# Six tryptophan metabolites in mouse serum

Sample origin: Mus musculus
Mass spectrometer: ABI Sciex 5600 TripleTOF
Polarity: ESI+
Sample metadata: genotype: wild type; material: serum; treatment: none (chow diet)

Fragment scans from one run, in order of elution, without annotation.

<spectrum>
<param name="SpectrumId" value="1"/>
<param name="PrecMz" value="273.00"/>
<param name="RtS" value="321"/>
<mzs>271.0372 271.0193 255.0315 253.0073 237.0187 229.9808 211.0405 209.0223 207.0079 195.0093 195.0001 193.0288 192.9326 191.0122 183.0055 180.9945 164.9976 153.0084 151.9852 150.9862 140.9648 137.0054 134.9892 122.9882 120.9787</mzs>
<intensities>7 7 83 15 100 4 8 19 8 23 6 35 6 21 6 17 26 3 3 3 3 19 10 6 18</intensities>
</spectrum>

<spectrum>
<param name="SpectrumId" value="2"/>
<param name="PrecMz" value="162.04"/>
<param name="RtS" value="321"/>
<mzs>144.0364 116.0700 116.0446 102.0906 91.0567 82.0135 73.0277 70.0665 70.0626</mzs>
<intensities>6 67 5 8 5 9 100 6 8</intensities>
</spectrum>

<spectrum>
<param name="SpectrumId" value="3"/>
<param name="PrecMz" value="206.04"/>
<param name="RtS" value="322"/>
<mzs>189.0708 160.0978 73.0277</mzs>
<intensities>24 100 45</intensities>
</spectrum>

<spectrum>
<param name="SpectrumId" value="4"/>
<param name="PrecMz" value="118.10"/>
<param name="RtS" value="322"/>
<mzs>89.9371 72.9385 71.9291 59.0725 58.0647 56.0490 55.9350</mzs>
<intensities>10 57 21 41 100 3 12</intensities>
</spectrum>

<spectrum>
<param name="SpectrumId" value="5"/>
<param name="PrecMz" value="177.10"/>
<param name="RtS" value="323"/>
<mzs>160.0669 159.0817 149.0215 148.8964 135.9256 121.1059 117.9339 115.0530 94.8983 91.0552 72.9351 65.0434 55.9321 55.0188</mzs>
<intensities>20 15 100 19 47 32 21 8 23 33 20 22 13 14</intensities>
</spectrum>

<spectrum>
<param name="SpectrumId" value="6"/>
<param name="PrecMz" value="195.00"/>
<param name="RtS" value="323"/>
<mzs>177.0819 149.0779 136.0468 135.0795 92.0554</mzs>
<intensities>92 32 61 40 100</intensities>
</spectrum>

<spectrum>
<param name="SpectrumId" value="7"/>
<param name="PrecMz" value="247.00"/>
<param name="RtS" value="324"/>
<mzs>143.8569</mzs>
<intensities>100</intensities>
</spectrum>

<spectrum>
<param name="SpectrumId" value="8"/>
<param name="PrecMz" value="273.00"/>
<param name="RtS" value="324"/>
<mzs>255.0370 255.0234 237.0212 219.0059 209.0202 195.0065 193.0285 191.0138 185.0524 165.0502 165.0348 161.0023 159.0123 152.9961 138.9932 138.9790 120.9708</mzs>
<intensities>65 8 100 31 15 5 32 14 5 18 13 18 4 22 12 8 27</intensities>
</spectrum>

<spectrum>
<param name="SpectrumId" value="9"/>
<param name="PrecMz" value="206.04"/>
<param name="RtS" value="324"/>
<mzs>160.0955 119.0703 110.0679 102.0624 101.0592 73.0275 59.0439 56.0581 55.0510</mzs>
<intensities>28 24 12 100 11 14 25 16 12</intensities>
</spectrum>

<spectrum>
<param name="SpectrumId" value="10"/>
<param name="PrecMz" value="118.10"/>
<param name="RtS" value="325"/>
<mzs>89.9398 72.9362 72.0838 71.9294 59.9300 59.0734 58.0644 55.9335</mzs>
<intensities>20 69 3 16 4 51 100 19</intensities>
</spectrum>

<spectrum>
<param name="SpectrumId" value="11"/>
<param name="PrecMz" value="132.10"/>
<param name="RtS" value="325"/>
<mzs>90.9021 89.9408 86.0983 86.0944 77.0402 73.9379 72.9349 71.9295 62.9278 55.9414 55.9347 51.0213 50.0172</mzs>
<intensities>100 5 10 5 40 29 36 11 14 5 19 23 11</intensities>
</spectrum>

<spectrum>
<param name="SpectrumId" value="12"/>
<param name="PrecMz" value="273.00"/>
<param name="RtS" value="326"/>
<mzs>255.0371 254.8579 232.0275 227.0776 188.0370 164.8762 125.0427 96.9825 65.9665</mzs>
<intensities>24 16 100 23 66 26 23 35 8</intensities>
</spectrum>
